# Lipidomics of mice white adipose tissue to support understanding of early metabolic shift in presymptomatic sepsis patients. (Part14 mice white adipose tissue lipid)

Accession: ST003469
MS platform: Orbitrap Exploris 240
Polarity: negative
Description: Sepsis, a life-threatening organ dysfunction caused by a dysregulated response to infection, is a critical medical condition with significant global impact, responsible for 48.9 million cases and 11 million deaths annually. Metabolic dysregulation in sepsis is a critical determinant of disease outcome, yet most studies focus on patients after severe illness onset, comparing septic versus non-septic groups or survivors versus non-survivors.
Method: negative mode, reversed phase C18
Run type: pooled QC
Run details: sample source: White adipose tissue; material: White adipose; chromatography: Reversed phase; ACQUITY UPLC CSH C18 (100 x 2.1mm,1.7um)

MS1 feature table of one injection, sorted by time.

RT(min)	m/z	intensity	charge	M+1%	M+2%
14.40	1279.283	4.3e5	1	104	-
14.40	686.587	4.0e5	-	-	-
14.40	1374.161	3.5e5	-	-	-
14.40	1315.195	3.3e5	-	-	-
14.42	1475.214	7.5e5	-	-	-
14.42	1103.191	7.4e5	-	-	-
14.42	1484.234	6.4e5	-	-	-
14.42	1302.245	6.1e5	1	121	98
14.43	875.144	9.1e5	-	-	-
14.43	876.145	8.5e5	1	77	46
14.43	1432.113	4.0e5	-	-	-
14.43	288.936	3.3e5	-	-	-
14.44	1173.289	2.0e6	1	90	91
14.44	1025.251	1.4e6	1	89	102
14.44	1444.248	1.2e6	-	-	-
14.44	1476.214	1.2e6	1	91	89
14.44	299.043	1.1e6	-	-	-
14.44	877.214	1.0e6	1	80	84
14.44	803.196	9.4e5	1	68	50
14.44	310.931	5.4e5	-	-	-
14.44	1448.238	5.4e5	1	63	-
14.44	206.997	5.3e5	-	-	-
14.44	1255.217	5.0e5	-	-	-
14.44	1084.147	4.1e5	-	-	-
14.44	1324.106	3.9e5	-	-	-
14.44	1225.129	3.9e5	-	-	-
14.44	514.893	3.5e5	-	-	-
14.45	1356.190	3.6e6	-	-	-
14.45	1233.256	3.5e6	1	110	-
14.45	1099.272	3.3e6	-	-	-
14.45	1353.194	3.2e6	1	134	-
14.45	1369.150	2.7e6	1	90	-
14.45	1463.332	2.6e6	1	142	-
14.45	298.047	1.8e6	-	-	-
14.45	1396.574	1.8e6	1	120	-
14.45	203.087	1.6e6	-	-	-
14.45	1396.529	1.5e6	1	86	-
14.45	1358.186	1.4e6	-	-	-
14.45	1395.574	1.3e6	-	-	-
14.45	1421.346	1.2e6	1	121	-
14.45	1399.568	1.1e6	-	-	-
14.45	1443.244	8.5e5	-	-	-
14.45	1396.641	8.1e5	-	-	-
14.45	1264.140	7.7e5	1	84	63
14.45	325.184	5.3e5	-	-	-
14.45	1451.267	5.3e5	1	113	-
14.45	349.343	5.3e5	-	-	-
14.45	1408.322	5.2e5	1	93	74
14.45	349.094	5.2e5	-	-	-
14.45	1480.201	5.1e5	-	-	-
14.45	203.074	5.0e5	-	-	-
14.45	1494.258	4.2e5	-	-	-
14.45	349.592	4.1e5	-	-	-
14.45	1430.335	3.9e5	-	-	-
14.45	227.494	3.3e5	-	-	-
14.46	965.194	2.2e6	1	94	82
14.46	1372.158	9.9e5	1	65	-
14.47	1457.202	2.1e6	1	127	-
14.47	1343.263	7.7e5	1	33	-
14.47	1489.281	5.3e5	-	-	-
14.48	1427.339	8.0e5	1	63	-
14.48	1495.268	3.9e5	1	92	-
14.49	1485.232	7.5e5	1	127	96
14.49	1474.210	5.9e5	-	-	-
14.51	1343.161	3.3e5	1	125	-
14.53	1285.194	1.6e6	1	90	73
14.53	1361.207	1.0e6	1	131	-
14.53	1313.199	1.0e6	1	62	46
14.53	1283.194	9.5e5	1	126	-
14.57	1119.209	4.5e5	-	-	-
14.58	1333.172	7.0e5	1	91	62
14.58	724.646	5.1e5	1	38	-
14.58	1164.163	5.0e5	-	-	-
14.58	311.169	4.9e5	-	-	-
14.58	1330.175	3.9e5	1	129	-
14.59	1425.340	6.3e5	1	107	-
14.59	1360.265	5.3e5	-	-	-
14.59	1259.345	3.6e5	1	108	-
14.60	1383.296	1.6e6	1	76	54
14.60	1028.160	1.1e6	1	56	26
14.60	1381.305	8.4e5	1	123	-
14.60	1342.197	7.8e5	1	105	96
14.60	1331.304	7.1e5	1	108	-
14.60	1488.295	3.3e5	1	136	79
14.61	1097.201	3.6e6	1	102	107
14.61	1025.162	1.7e6	1	100	-
14.61	1225.227	8.5e5	1	79	54
14.61	1301.244	8.2e5	1	96	99
14.61	1332.171	7.7e5	-	-	-
14.61	1350.233	6.6e5	1	104	-
14.61	1223.228	5.4e5	1	121	-
14.62	736.646	3.8e5	1	49	-
14.65	710.630	1.2e6	1	50	-
14.65	680.619	1.1e6	1	53	-
14.65	1028.252	3.8e5	-	-	-
14.66	1486.354	3.5e6	1	131	-
14.66	1173.289	3.0e6	1	100	-
14.66	241.056	2.8e6	-	-	-
14.66	387.097	1.8e6	1	38	15
14.66	298.047	1.6e6	-	-	-
